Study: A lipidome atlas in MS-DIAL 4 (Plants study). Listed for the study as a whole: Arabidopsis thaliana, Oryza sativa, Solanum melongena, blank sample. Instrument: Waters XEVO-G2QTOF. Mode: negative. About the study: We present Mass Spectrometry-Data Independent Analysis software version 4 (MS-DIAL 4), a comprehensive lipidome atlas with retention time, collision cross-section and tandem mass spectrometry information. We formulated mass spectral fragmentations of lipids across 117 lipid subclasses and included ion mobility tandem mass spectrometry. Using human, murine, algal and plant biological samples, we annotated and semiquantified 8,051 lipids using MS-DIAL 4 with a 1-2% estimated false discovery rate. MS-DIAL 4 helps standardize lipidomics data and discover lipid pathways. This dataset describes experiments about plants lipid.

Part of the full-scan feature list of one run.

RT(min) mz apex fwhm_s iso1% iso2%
2.14 662.330 7.9e2 5 - -
2.15 600.340 7.5e2 5 60 -
2.16 493.294 8.6e2 4 - -
2.19 473.285 1.4e3 3 - -
2.25 219.845 1.1e3 7 - -
2.27 257.820 1.1e3 8 - -
2.31 794.475 8.7e2 2 56 -
2.32 755.461 2.3e4 4 48 15
2.32 745.431 5.9e3 5 48 48
2.32 772.451 5.5e3 4 44 12
2.32 869.434 4.3e3 5 57 31
2.32 709.448 9.8e2 4 - -
2.32 823.453 8.6e2 5 53 -
2.32 793.486 7.9e2 3 - -
2.32 869.439 4.6e3 4 53 29
2.32 807.419 1.6e3 5 67 -
2.32 709.460 1.1e3 5 - -
2.32 827.400 9.8e2 3 - -
2.36 144.923 1.0e3 13 - -
2.38 221.842 8.2e2 8 - -
2.39 277.218 8.3e3 3 16 -
2.39 377.144 1.1e3 3 - -
2.39 255.823 1.0e3 7 - -
2.39 406.150 9.8e2 3 - -
2.39 498.067 8.4e2 3 - -
2.39 378.148 8.0e2 3 - -
2.39 396.121 7.6e2 3 - -
2.44 853.482 7.9e2 4 44 -
2.45 645.416 3.9e3 3 47 11
2.45 101.934 7.5e2 1 - -
2.45 635.388 7.6e2 4 - -
2.45 219.845 1.1e3 6 - -
2.47 869.475 1.9e3 4 38 -
2.49 219.846 1.1e3 8 - -
2.49 895.529 8.4e2 2 44 -
2.51 257.819 1.0e3 5 - -
2.51 180.838 8.8e2 6 - -
2.53 255.823 8.3e2 6 - -
2.56 757.475 2.3e3 3 - -
2.56 645.416 2.2e3 4 - -
2.56 852.520 8.0e2 5 - -
2.57 635.387 9.9e2 4 - -
2.57 646.419 9.5e2 4 - -
2.57 257.822 9.0e2 4 - -
2.58 851.518 1.4e3 7 - -
2.62 867.511 7.5e2 5 - -
2.63 180.840 1.3e3 18 - -
2.64 219.843 8.8e2 2 - -
2.64 868.509 7.7e2 3 - -
2.65 851.521 2.2e3 5 42 -
2.68 219.845 9.7e2 4 - -
2.68 255.822 9.4e2 13 - -
2.68 797.477 1.1e3 3 - -
2.69 279.232 8.2e3 3 16 -
2.72 997.574 4.3e3 5 46 22
2.72 995.555 1.4e3 4 - -
2.72 1127.545 1.1e3 5 67 -
2.72 987.543 8.2e2 6 46 75
2.72 951.580 7.7e2 6 - -
2.72 645.415 7.5e2 4 - -
2.73 1013.569 8.5e3 4 54 23
2.73 968.564 2.5e3 3 32 -
2.73 1003.538 2.5e3 5 58 57
2.73 1065.533 1.2e3 5 58 -
2.73 1030.559 7.9e2 5 74 -
2.74 967.564 4.2e3 5 57 19
2.80 831.493 1.1e3 6 - -
2.80 144.923 8.8e2 18 - -
2.81 255.825 9.7e2 4 - -
2.82 847.489 2.6e3 4 52 -
2.83 829.479 8.1e2 4 - -
2.83 255.821 7.6e2 4 - -
2.84 773.462 1.1e3 5 - -
2.84 257.820 9.1e2 17 - -
2.84 219.846 8.9e2 11 - -
2.86 944.586 1.4e3 3 - -
2.90 180.835 8.4e2 2 - -
2.91 219.843 8.3e2 6 - -
2.91 158.975 3.5e3 76 19 -
2.91 355.159 1.7e3 3 - -
2.92 255.233 6.0e3 3 17 -
2.92 100.933 3.7e3 123 - -
2.92 775.477 8.8e2 4 40 -
2.92 857.532 1.8e3 3 30 -
2.93 856.537 3.2e3 4 43 17
2.93 176.845 1.3e3 8 - -
2.93 374.131 7.7e2 3 - -
2.93 180.839 1.2e3 5 - -
2.93 671.459 9.1e2 1 - -
2.94 255.824 8.6e2 7 - -
2.95 827.493 1.4e3 7 - -
2.98 851.518 2.0e4 5 61 24
2.98 835.524 1.2e4 6 46 17
2.98 805.510 4.7e3 5 49 13
2.98 868.506 3.5e3 5 55 -
2.98 949.500 2.8e3 6 40 26
2.98 903.486 1.9e3 5 59 -
2.98 919.509 1.3e3 4 52 -
2.99 965.497 4.8e3 5 73 29
2.99 841.488 4.5e3 5 62 56
2.99 833.505 1.9e3 5 - -
2.99 834.521 1.1e3 7 - -
3.00 825.494 2.9e3 6 42 -
3.00 789.521 8.1e2 6 34 13
3.00 887.484 7.9e2 7 - -
3.03 605.407 3.6e3 4 43 12
3.03 595.381 7.7e2 3 - -
3.04 281.251 7.7e2 5 - -
3.05 947.604 1.7e3 4 - -
3.06 946.601 3.3e3 4 - -
3.06 257.820 7.7e2 2 - -
3.10 991.585 1.9e3 4 58 22
3.10 945.578 1.2e3 3 - -
3.10 842.554 8.9e2 5 - -
3.11 858.552 7.4e3 3 48 18
3.12 832.537 8.5e2 4 - -
3.14 805.525 1.4e3 3 - -
3.15 854.538 8.6e2 2 38 -
3.15 922.594 9.4e2 1 - -
3.16 583.381 8.0e2 2 - -
3.17 593.407 2.6e3 3 39 -
3.17 853.533 2.3e3 4 49 -
3.17 843.504 1.2e3 2 - -
3.18 1001.636 1.3e3 3 66 -
3.18 734.473 1.2e3 2 56 25
3.18 144.924 7.7e2 26 - -
3.18 837.538 1.2e3 3 60 22
3.19 609.393 1.9e3 4 42 61
3.20 619.423 9.9e3 4 44 13
3.20 922.603 5.0e3 4 47 16
3.20 620.423 3.7e3 3 36 -
3.20 636.416 8.6e2 3 - -
3.23 327.292 9.2e3 3 22 -
3.25 834.552 7.1e3 4 62 -
3.25 197.808 7.4e2 6 - -
3.26 837.483 1.4e5 4 52 22
3.26 935.445 2.7e3 3 40 -
3.26 937.420 1.7e3 4 52 -
3.26 905.476 9.6e2 6 - -
3.28 787.466 2.3e3 5 47 -
3.28 853.491 2.0e3 6 - -
3.29 607.422 2.5e4 5 41 -
3.29 763.457 9.3e3 4 48 -
3.32 597.394 3.2e3 6 33 -
3.32 633.440 1.4e3 8 - -
3.32 624.415 9.7e2 6 - -
3.34 619.421 2.2e4 5 42 -
3.36 736.494 2.7e3 3 47 -
3.36 611.395 1.6e3 4 - -
3.36 936.619 1.1e3 3 40 -
3.37 765.471 6.8e3 3 47 13
3.37 813.484 5.0e3 5 50 18
3.37 283.264 4.1e3 3 19 -
3.37 867.512 7.9e2 3 40 -
3.39 739.458 7.4e2 4 - -
3.39 759.480 2.6e3 5 38 12
3.40 176.844 1.4e3 29 - -
3.41 848.565 2.2e3 4 61 -
3.41 967.569 1.3e3 5 80 -
3.42 801.482 1.0e4 4 48 20
3.42 611.410 3.7e3 5 46 43
3.42 967.554 1.8e3 5 60 -
3.42 638.429 1.3e3 5 33 -
3.44 839.499 5.9e4 5 54 22
3.44 621.437 3.8e4 5 37 9
3.44 937.465 2.0e3 4 - -
3.44 341.304 8.5e2 5 - -
3.44 939.448 8.2e2 4 - -
3.46 855.504 4.4e3 4 51 -
3.46 998.548 7.3e2 4 - -
3.48 765.472 4.9e3 3 - -
3.48 727.455 2.7e3 3 30 -
3.50 813.483 5.2e3 3 46 -
3.50 979.562 1.4e3 3 64 -
3.50 789.486 1.1e3 3 - -
3.50 827.496 1.3e3 3 - -
3.51 109.041 1.7e3 34 9 -
3.51 738.509 4.6e3 3 60 17
3.51 613.427 8.9e2 5 - -
3.51 950.625 7.9e2 4 70 -
3.51 695.462 7.5e2 16 - -
3.51 705.451 6.1e3 2 40 17
3.51 865.512 3.6e3 2 64 29
3.51 800.547 1.6e3 2 46 -
3.51 761.494 8.7e2 2 - -
3.52 971.548 3.6e3 4 52 42
3.52 623.452 2.7e3 4 45 -
3.52 767.492 1.3e3 5 69 -
3.52 729.473 9.2e2 7 - -
3.53 787.505 9.8e2 10 - -
3.55 815.500 2.1e5 5 49 22
3.55 981.580 2.1e5 6 58 22
3.55 1095.553 6.5e3 6 77 -
3.55 996.598 4.1e3 6 - -
3.55 999.573 2.6e3 6 - -
3.59 831.505 1.4e4 6 42 -
3.62 741.472 8.7e4 8 50 -
3.62 355.322 2.2e4 6 - -
3.62 822.530 8.1e3 8 56 -
3.62 843.515 2.9e3 6 - -
3.62 839.440 2.1e3 9 - -
3.62 1486.965 1.8e3 10 - -
3.65 734.477 8.8e3 5 - -
3.65 857.519 2.9e3 5 - -
3.65 767.485 1.7e3 12 - -
3.68 743.486 7.1e4 10 51 12
3.68 1487.975 6.9e3 8 - -
3.68 791.495 3.8e3 12 45 21
3.68 843.412 3.7e3 8 70 -
3.68 1489.983 2.9e3 6 - -
3.70 707.465 1.3e4 6 47 -
3.70 717.475 8.4e2 6 - -
3.72 830.517 6.7e3 4 - -
3.72 769.505 1.8e3 9 - -
3.74 983.595 4.5e4 7 - -
3.74 817.514 3.6e4 5 49 -
3.74 986.605 2.0e3 5 - -
3.74 705.473 1.1e3 6 34 -
3.77 824.546 3.1e4 7 51 14
3.77 446.376 1.1e3 9 - -
3.80 836.521 9.1e3 7 41 -
3.80 858.546 3.1e3 5 - -
3.80 774.532 1.3e3 5 38 -
3.83 819.528 6.0e5 5 50 16
3.83 933.505 9.5e3 7 74 -
3.83 834.548 8.1e3 9 - -
3.83 1597.065 4.3e3 5 - -
3.83 809.499 3.8e3 7 40 -
3.86 794.519 2.8e4 6 42 -
3.86 745.504 2.2e4 8 46 13
3.86 843.531 1.8e4 8 - -
3.86 709.482 1.3e4 6 38 -
3.86 1520.023 3.9e3 7 - -
3.86 845.529 3.9e3 14 29 -
3.90 959.596 1.0e5 6 57 -
3.90 820.414 1.6e3 6 - -
3.93 720.491 2.3e4 8 - -
3.96 800.546 4.8e4 6 49 -
3.96 985.612 1.7e4 6 - -
3.96 835.538 5.1e3 4 49 -
4.00 721.502 3.8e4 8 44 -
4.00 826.562 3.1e4 8 44 13
4.00 712.492 2.8e4 6 44 12
4.03 821.543 7.4e4 8 54 18
4.03 685.482 2.3e4 8 41 12
4.03 811.514 3.7e3 12 - -
4.03 935.523 3.6e3 12 - -
4.03 838.531 2.9e3 12 55 -
4.03 937.527 1.0e3 6 - -
4.06 738.509 3.1e4 7 49 -
4.06 747.518 1.5e4 5 45 -
4.06 973.613 7.0e3 6 49 -
4.06 767.532 6.6e3 5 55 -
4.09 711.499 3.9e3 7 - -
4.09 978.608 3.8e3 4 - -
4.09 861.547 2.8e3 9 - -
4.09 733.505 1.8e3 10 - -
4.11 961.611 6.0e4 5 58 21
4.11 1075.590 3.1e3 5 67 -
4.11 999.635 1.9e3 3 72 32
4.11 915.605 1.5e3 3 - -
4.11 809.537 7.5e2 8 - -
4.13 814.562 2.0e3 3 43 -
4.13 847.563 1.9e3 3 52 -
4.14 793.548 1.2e3 8 - -
4.15 802.562 7.7e4 6 51 16
4.15 1560.127 3.0e3 4 134 46
4.15 816.576 1.2e3 6 - -
4.15 792.532 1.0e3 3 - -
4.15 735.527 1.0e3 5 - -
4.17 787.576 2.3e3 3 - -
4.19 797.545 2.3e4 6 53 13
4.19 821.543 2.3e3 5 - -
4.19 835.560 1.7e3 5 46 -
4.21 714.509 4.8e4 6 46 12
4.21 1468.055 4.1e3 6 46 -
4.21 814.538 4.0e3 6 63 -
4.21 911.522 3.9e3 6 - -
4.21 787.517 3.8e3 6 35 40
4.21 1430.028 2.3e3 5 - -
4.21 1472.074 9.4e2 8 108 -
4.23 1494.080 2.7e3 7 - -
4.27 987.629 3.0e4 6 58 21
4.27 823.559 2.1e4 6 51 14
4.27 747.519 6.5e3 6 44 -
4.27 813.530 3.6e3 6 - -
4.27 841.554 2.2e3 6 - -
4.27 1004.619 1.3e3 6 - -
4.27 1001.646 1.0e3 12 - -
4.27 1101.596 9.8e2 10 - -
4.27 1102.615 8.2e2 8 - -
4.27 939.621 7.9e2 4 - -
4.29 687.499 4.4e3 7 40 -
4.29 975.624 2.8e3 4 - -
4.29 977.605 2.2e3 6 68 -
4.29 1039.604 8.7e2 7 - -
4.31 828.577 1.1e4 12 50 15
4.31 740.525 6.9e3 4 51 -
4.31 769.547 1.6e3 4 - -
4.33 778.564 1.2e3 9 - -
4.34 1077.610 1.8e3 3 59 18
4.34 1002.653 7.6e2 11 - -
4.35 963.627 2.1e4 4 57 21
4.35 749.535 6.8e3 5 46 -
4.35 981.615 1.7e3 7 32 -
4.35 176.843 1.5e3 33 - -
4.35 866.568 1.3e3 6 53 -
4.35 1015.600 1.2e3 3 - -
4.37 816.574 3.6e3 4 60 -
4.37 954.605 2.7e3 3 81 -
4.37 158.975 2.4e3 11 - -
4.37 790.561 1.6e3 3 - -
4.37 180.839 1.3e3 16 - -
4.37 967.509 1.1e3 5 - -
4.37 850.578 1.1e3 3 45 -
4.37 856.606 1.1e3 7 - -
4.37 819.554 8.9e2 3 - -
4.37 792.546 8.6e2 3 - -
4.37 854.598 8.6e2 6 - -
4.38 811.559 2.8e3 5 46 28
4.38 100.933 2.5e3 13 - -
4.38 713.514 2.1e3 6 - -
4.38 794.554 1.5e3 4 76 49
4.38 766.543 1.3e3 2 40 -
4.41 804.578 2.4e4 6 47 15
4.41 728.524 2.1e3 4 - -
4.41 816.557 2.1e3 5 - -
4.41 872.569 8.8e2 6 - -
4.43 832.616 2.2e4 5 55 15
4.43 799.558 1.6e4 5 50 14
4.43 822.586 4.6e3 6 52 56
4.43 946.594 4.1e3 7 68 -
4.43 849.604 3.0e3 4 - -
4.43 913.529 2.8e3 5 54 -
4.43 786.606 2.5e3 5 - -
4.43 789.533 1.8e3 5 - -
4.48 989.640 5.6e3 7 54 22
4.48 716.523 3.9e3 6 45 -
4.50 951.514 3.0e5 7 77 46
4.50 1065.493 1.1e4 7 89 54
4.50 965.529 8.4e3 7 66 -
4.50 968.512 5.2e3 7 69 45
4.50 989.543 2.6e3 9 91 101
4.50 941.485 2.2e3 5 76 -
4.50 1001.540 1.0e3 7 - -
4.50 944.486 9.5e2 5 - -
4.52 1002.528 9.5e2 5 - -
4.57 814.605 6.3e4 7 52 16
4.57 928.584 1.4e4 7 67 24
4.57 830.592 6.6e3 8 - -
4.57 768.601 3.8e3 8 - -
4.60 831.597 1.3e4 9 47 -
4.60 804.577 9.2e3 6 47 41
4.60 825.574 7.1e3 7 53 14
4.60 857.613 8.9e2 7 - -
4.60 843.567 7.4e2 6 - -
4.63 858.619 8.9e2 7 - -
4.63 866.560 7.8e2 8 - -
4.65 742.540 6.9e3 7 45 11
4.65 695.474 8.7e2 10 58 -
4.66 836.600 1.4e3 5 - -
4.66 960.606 9.8e2 2 80 -
4.66 851.589 9.1e2 7 - -
4.66 813.567 9.1e2 5 - -
4.66 820.572 7.7e2 8 - -
4.66 846.633 2.0e3 5 69 -
4.66 965.637 1.4e3 2 68 -
4.66 768.557 3.2e3 4 61 -
4.66 1022.702 1.2e3 2 49 -
4.67 732.585 7.5e2 4 - -
4.67 819.595 7.8e2 5 - -
4.68 856.612 9.2e2 5 - -
4.68 770.564 9.1e2 4 - -
4.69 814.562 1.2e3 2 - -
4.70 100.933 3.5e3 40 - -
4.70 818.571 1.8e3 3 55 -
4.70 671.468 1.0e3 21 39 -
4.70 853.544 8.4e2 3 - -
4.71 801.575 7.2e3 4 50 16
4.71 915.549 1.4e3 5 56 -
4.72 367.358 5.1e3 4 25 -
4.72 791.545 2.0e3 3 - -
4.72 806.594 1.2e3 8 - -
4.72 793.545 1.0e3 3 58 -
4.73 762.602 1.1e3 5 48 -
4.73 695.470 1.3e3 15 - -
4.74 991.660 2.3e3 4 70 27
4.74 830.597 1.2e3 3 - -
4.74 816.621 2.1e3 5 52 -
4.76 158.975 3.5e3 39 - -
4.76 1065.504 1.4e3 4 - -
4.77 951.514 9.7e3 4 79 56
4.77 1065.492 1.5e3 5 103 63
4.77 968.512 1.0e3 4 94 -
4.77 784.544 9.4e2 3 - -
4.77 670.557 7.6e2 3 - -
4.78 829.621 2.3e3 5 - -
4.78 941.489 7.4e2 4 - -
4.80 845.609 1.7e3 4 46 26
4.80 774.606 7.3e2 3 - -
